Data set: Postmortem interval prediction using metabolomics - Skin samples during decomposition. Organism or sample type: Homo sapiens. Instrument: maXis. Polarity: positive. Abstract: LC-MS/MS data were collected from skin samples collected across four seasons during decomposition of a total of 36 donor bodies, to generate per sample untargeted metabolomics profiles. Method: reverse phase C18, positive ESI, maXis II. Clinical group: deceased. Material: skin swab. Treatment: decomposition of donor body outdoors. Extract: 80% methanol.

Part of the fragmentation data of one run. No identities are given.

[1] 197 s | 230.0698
#ProductMz,Abundance
105.034,999
106.039,208
149.059,447
150.024,119
150.058,305
151.060,161
153.079,161
160.985,807
162.968,155
163.005,117
163.028,172
164.034,125
179.002,638
181.026,189
182.039,117
193.115,133
194.128,158
197.005,797
197.985,75
198.012,58
199.006,180
203.827,155
207.062,330
211.070,244
211.126,114
212.059,133
212.105,433
213.086,117
213.117,169
215.021,955
216.029,150
225.060,272

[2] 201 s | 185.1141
#ProductMz,Abundance
79.022,139
97.038,115
125.092,100
129.051,154
130.106,140
139.104,131
144.094,139
145.019,137
159.116,92
161.080,100
161.097,107
163.113,269
167.136,121
185.116,999

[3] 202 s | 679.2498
#ProductMz,Abundance
81.034,32
91.057,21
93.069,20
145.085,15
165.089,15
175.112,16
183.115,15
192.066,17
193.119,20
195.100,28
219.104,20
257.052,16
322.182,15
323.182,20
327.223,16
335.186,16
336.958,18
337.008,19
337.045,42
337.102,488
337.178,19
338.108,62
339.116,16
351.177,27
363.146,16
365.037,20
365.134,999
366.143,209
367.133,20
367.174,45
367.211,21
368.218,17
419.257,17
486.105,16
510.162,17
527.256,21

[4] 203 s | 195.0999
#ProductMz,Abundance
85.062,216
154.989,999
159.109,699
178.985,832
179.073,982
179.096,350

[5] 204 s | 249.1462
#ProductMz,Abundance
107.085,52
109.065,42
127.117,52
175.031,46
179.081,39
189.045,25
196.979,37
220.070,28
220.100,36
230.050,35
231.056,19
231.138,28
233.154,27
234.169,39
249.144,999

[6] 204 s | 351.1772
#ProductMz,Abundance
85.030,53
151.088,39
152.031,41
159.105,46
167.013,48
168.080,35
181.038,35
199.051,35
214.074,59
233.059,41
235.031,47
235.055,52
235.093,417
235.147,54
236.109,120
237.077,44
247.132,37
271.162,49
275.078,49
275.151,37
277.108,100
278.101,36
292.161,57
293.138,92
293.161,52
296.113,36
307.146,79
309.123,52
313.189,40
314.224,49
333.171,53
333.205,63
334.196,35
349.154,148
349.197,57
351.176,999

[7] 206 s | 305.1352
#ProductMz,Abundance
107.077,874
119.081,513
143.041,555
144.049,749
151.042,749
152.111,777
156.041,929
165.083,638
166.082,735
171.104,791
183.025,444
191.144,902
193.084,569
194.090,888
202.000,860
209.107,402
215.023,541
227.005,666
227.130,319
235.099,444
243.206,763
245.059,749
245.078,486
259.090,680
267.136,971
268.109,569
270.184,541
285.069,638
287.174,971
289.114,999
289.144,569
289.162,569
289.200,527
303.116,805
303.150,846
303.186,472

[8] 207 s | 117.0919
#ProductMz,Abundance
89.047,71
89.063,263
90.074,133
117.089,999

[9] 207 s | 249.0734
#ProductMz,Abundance
129.051,743
131.111,41
141.101,114
143.003,35
149.094,93
160.984,93
171.103,85
177.083,158
179.061,108
180.075,120
211.085,71
217.026,91
217.069,73
225.078,128
245.126,136
247.133,97
249.075,999

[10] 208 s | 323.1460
#ProductMz,Abundance
93.072,31
95.086,39
131.084,38
135.122,33
143.139,33
165.091,18
166.122,28
179.049,37
181.043,32
181.103,44
183.074,14
183.100,51
187.089,25
193.067,50
197.067,32
218.166,29
223.085,19
223.199,32
231.007,20
237.163,55
246.174,50
247.249,31
254.086,44
263.080,23
265.108,37
265.250,25
281.169,20
284.074,24
285.276,66
289.183,28
305.171,52
307.150,35
319.049,49
321.135,82
321.173,73
323.147,999

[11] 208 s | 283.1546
#ProductMz,Abundance
98.107,380
99.036,367
99.053,728
107.050,980
109.098,582
117.051,455
129.094,455
133.018,493
133.065,487
133.083,506
135.111,557
137.136,398
143.102,386
145.065,367
149.063,430
150.020,455
157.126,417
163.065,398
177.168,443
179.002,386
187.080,373
189.099,784
203.157,386
207.073,474
237.054,519
239.192,392
247.140,417
249.048,443
264.139,512
265.096,500
265.150,841
265.257,455
266.146,999
267.052,753
281.146,455
281.174,664

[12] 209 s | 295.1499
#ProductMz,Abundance
97.070,60
105.003,56
105.035,53
109.104,58
119.087,36
123.118,35
153.022,50
153.131,52
155.107,41
161.092,58
163.076,88
167.142,52
177.130,43
181.048,36
185.091,46
197.012,42
219.203,37
235.084,57
238.036,34
249.181,40
257.162,45
260.169,52
267.039,42
272.085,31
275.029,45
275.113,49
276.208,30
277.072,49
277.182,30
278.194,31
279.134,94
283.050,48
285.066,43
293.105,32
293.169,59
295.151,999

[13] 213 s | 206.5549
#ProductMz,Abundance
105.027,414
108.061,536
131.048,999
133.044,621
159.123,695
167.072,877

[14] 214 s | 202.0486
#ProductMz,Abundance
90.880,216
107.090,102
110.109,120
129.066,203
131.088,128
165.168,214
185.048,112
187.125,107
202.052,999

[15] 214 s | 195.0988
#ProductMz,Abundance
89.062,43
105.012,98
107.089,95
123.041,63
123.081,64
133.100,64
135.106,73
137.098,47
166.122,30
177.085,63
177.138,78
179.068,60
195.097,999

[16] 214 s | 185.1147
#ProductMz,Abundance
83.089,57
100.962,50
107.049,59
125.069,60
139.114,57
157.114,57
161.100,31
163.110,132
164.119,56
167.105,106
185.114,999

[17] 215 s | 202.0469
#ProductMz,Abundance
157.121,187
173.111,124
175.117,190
183.103,276
202.047,999

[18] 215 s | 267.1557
#ProductMz,Abundance
119.083,33
123.072,51
135.077,122
139.079,51
195.100,71
201.034,52
204.139,51
211.136,63
215.026,60
221.083,55
223.210,93
225.090,86
226.115,50
233.198,64
237.178,39
249.146,180
251.161,25
263.074,60
265.117,94
265.140,73
267.155,999

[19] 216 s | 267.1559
#ProductMz,Abundance
108.055,110
109.107,91
125.092,79
160.992,114
187.986,49
195.144,50
197.019,99
209.086,65
215.014,79
215.064,59
232.143,75
234.153,75
243.099,82
245.068,55
247.163,82
248.111,24
249.112,100
249.143,49
251.134,65
261.076,59
264.794,62
265.151,46
267.155,999

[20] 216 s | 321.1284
#ProductMz,Abundance
101.026,67
123.040,137
135.081,112
145.089,107
161.095,185
178.915,110
181.121,163
204.144,118
225.078,145
228.287,40
235.129,115
245.114,220
263.100,123
263.176,161
273.024,94
285.062,147
285.149,72
295.189,72
301.155,123
303.109,166
305.172,91
319.081,129
319.110,99
319.149,195
321.129,999

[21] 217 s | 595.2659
#ProductMz,Abundance
133.036,570
133.056,248
137.108,256
165.067,252
167.101,363
171.082,272
173.095,339
187.121,244
207.129,438
221.112,281
229.076,310
233.080,388
236.164,252
251.166,541
267.146,297
279.151,268
279.160,322
283.161,665
295.112,318
307.163,999
308.182,256
326.181,260
337.105,648
337.142,314
349.183,380
357.136,359
362.174,396
366.082,264
370.126,330
379.186,363
383.197,425
384.193,458
394.181,260
416.136,314
593.322,256
593.355,281

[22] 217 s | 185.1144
#ProductMz,Abundance
96.087,892
97.066,907
99.061,261
145.098,753
163.095,861
163.118,861
166.046,615
182.128,999

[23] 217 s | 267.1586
#ProductMz,Abundance
93.060,79
135.041,71
135.078,107
149.051,64
162.088,50
167.111,60
171.122,74
183.100,77
209.020,26
209.109,49
221.187,94
231.170,43
249.142,123
251.153,131
267.155,999

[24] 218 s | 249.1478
#ProductMz,Abundance
135.121,999
181.053,641
207.058,984
215.005,522
220.000,850

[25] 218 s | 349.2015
#ProductMz,Abundance
109.098,561
145.099,571
162.073,514
165.088,438
173.092,657
178.999,561
181.051,828
191.105,476
191.148,476
192.047,504
197.033,504
205.125,609
224.104,343
226.105,438
245.126,457
251.098,542
260.826,305
265.180,466
267.010,305
279.052,457
285.155,999
293.200,400
295.154,162
299.060,409
311.157,162
313.223,590
315.025,352
327.117,457
329.128,457
331.171,466
333.179,380
333.230,533
347.149,485
347.180,257
347.279,362

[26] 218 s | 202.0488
#ProductMz,Abundance
111.088,22
123.045,97
146.958,71
163.077,136
178.997,93
184.109,67
199.046,174
202.048,999

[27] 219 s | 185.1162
#ProductMz,Abundance
119.082,113
121.067,110
121.100,61
127.081,79
139.117,85
145.111,91
149.129,75
163.126,90
167.101,28
169.111,28
181.029,61
185.115,999

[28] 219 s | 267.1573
#ProductMz,Abundance
147.110,289
153.095,323
159.078,202
178.985,242
179.020,277
191.120,260
196.002,306
205.193,167
207.073,242
215.058,185
221.014,179
241.132,231
247.081,306
249.032,323
249.067,387
249.143,999
250.118,364
250.148,283
257.078,566
265.144,398

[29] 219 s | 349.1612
#ProductMz,Abundance
89.053,281
97.066,422
105.071,549
165.061,443
169.104,429
169.126,253
174.125,436
185.086,260
186.130,422
189.068,394
194.016,471
195.098,246
202.102,225
205.060,303
213.061,183
221.110,345
245.112,204
247.050,120
269.216,415
271.156,324
283.015,359
295.088,380
309.149,352
312.220,345
313.219,345
329.020,310
331.107,232
333.256,310
339.063,366
347.153,999

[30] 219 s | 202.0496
#ProductMz,Abundance
87.036,113
137.138,98
147.068,165
149.127,86
155.080,117
155.098,101
179.001,136
182.040,73
183.095,96
183.147,94
192.063,65
197.088,138
202.050,999

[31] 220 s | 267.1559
#ProductMz,Abundance
97.066,535
97.101,434
107.046,858
121.878,494
127.028,818
151.117,404
157.094,595
161.044,999
191.090,363
192.077,505
193.014,464
203.005,545
203.173,464
205.034,666
205.060,717
205.120,303
209.115,676
220.013,454
221.154,464
225.080,505
248.085,636
249.098,939
249.156,444
250.132,464
251.075,353
251.169,515
260.965,343
263.992,343
265.134,797

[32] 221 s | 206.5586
#ProductMz,Abundance
106.019,177
107.046,335
149.070,195
149.097,999
166.134,51
194.966,158

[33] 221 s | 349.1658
#ProductMz,Abundance
99.084,116
101.081,126
105.025,180
107.084,212
151.086,157
155.100,175
161.095,111
163.081,149
171.073,134
176.944,104
202.109,86
205.992,144
207.113,187
208.107,111
208.754,114
211.126,225
219.146,139
223.013,91
245.107,101
254.125,114
265.149,121
275.141,114
275.202,152
287.167,91
291.161,119
305.157,126
305.181,142
307.180,131
308.194,94
326.161,89
331.208,121
332.092,124
333.225,86
347.129,220
347.184,212
349.163,999

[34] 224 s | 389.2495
#ProductMz,Abundance
125.092,265
137.098,309
154.992,377
172.050,265
176.070,251
189.118,275
191.062,222
195.049,381
211.043,396
211.132,217
217.049,232
217.082,994
227.158,217
236.070,261
249.083,304
253.162,246
269.115,217
277.086,236
286.040,386
290.153,241
298.061,265
329.144,217
339.129,270
352.129,352
357.135,323
369.083,236
369.106,290
369.139,362
369.257,246
371.193,222
373.186,251
373.206,232
387.108,212
387.160,333
387.234,999
387.283,285

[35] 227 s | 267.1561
#ProductMz,Abundance
93.066,662
119.078,454
161.132,999
171.145,765
195.064,597
203.064,908
209.013,571
245.057,389
248.157,428
249.140,337
250.050,143
251.126,519
251.179,610
256.056,454
265.125,545

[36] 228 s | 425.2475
#ProductMz,Abundance
105.078,336
109.060,322
135.014,250
137.089,263
141.092,245
162.129,209
178.039,318
180.989,600
183.974,200
192.074,241
199.076,300
207.101,227
215.099,232
223.133,213
231.017,177
235.105,177
239.091,268
240.166,209
250.153,236
255.045,277
272.194,164
278.124,182
293.119,236
321.158,295
336.236,227
337.068,204
351.212,227
366.115,159
367.111,164
383.141,159
405.180,173
406.249,159
407.240,250
423.188,586
423.232,999
423.273,277

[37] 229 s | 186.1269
#ProductMz,Abundance
81.056,613
127.051,362
127.091,322
139.078,370
144.997,645
145.111,385
160.998,173
163.114,999
167.110,472
167.140,653
168.095,212
181.130,330
182.055,338

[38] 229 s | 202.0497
#ProductMz,Abundance
97.102,108
104.075,130
105.038,79
144.087,166
156.099,79
175.014,164
179.010,153
180.077,171
183.105,117
183.144,105
184.142,115
202.051,999

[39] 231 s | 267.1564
#ProductMz,Abundance
86.034,89
105.034,72
116.060,101
127.073,67
155.107,21
169.046,79
185.116,72
189.129,72
219.060,63
231.072,82
231.100,74
234.057,110
237.078,51
241.042,99
243.218,24
247.076,82
249.049,33
249.100,87
249.125,77
265.137,117
267.153,999

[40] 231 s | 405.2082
#ProductMz,Abundance
115.083,149
122.104,155
149.052,149
158.072,270
159.040,192
163.053,152
165.091,186
167.112,240
175.095,192
199.095,179
201.169,260
209.122,283
213.081,149
213.107,999
218.108,142
227.118,479
228.121,230
231.122,567
232.134,145
233.067,550
245.092,192
269.043,149
276.986,152
277.091,270
287.094,260
313.110,179
369.149,165
369.218,189
383.245,165
385.026,152
387.153,476
387.203,506
388.181,186
389.183,172
389.234,145
405.212,560
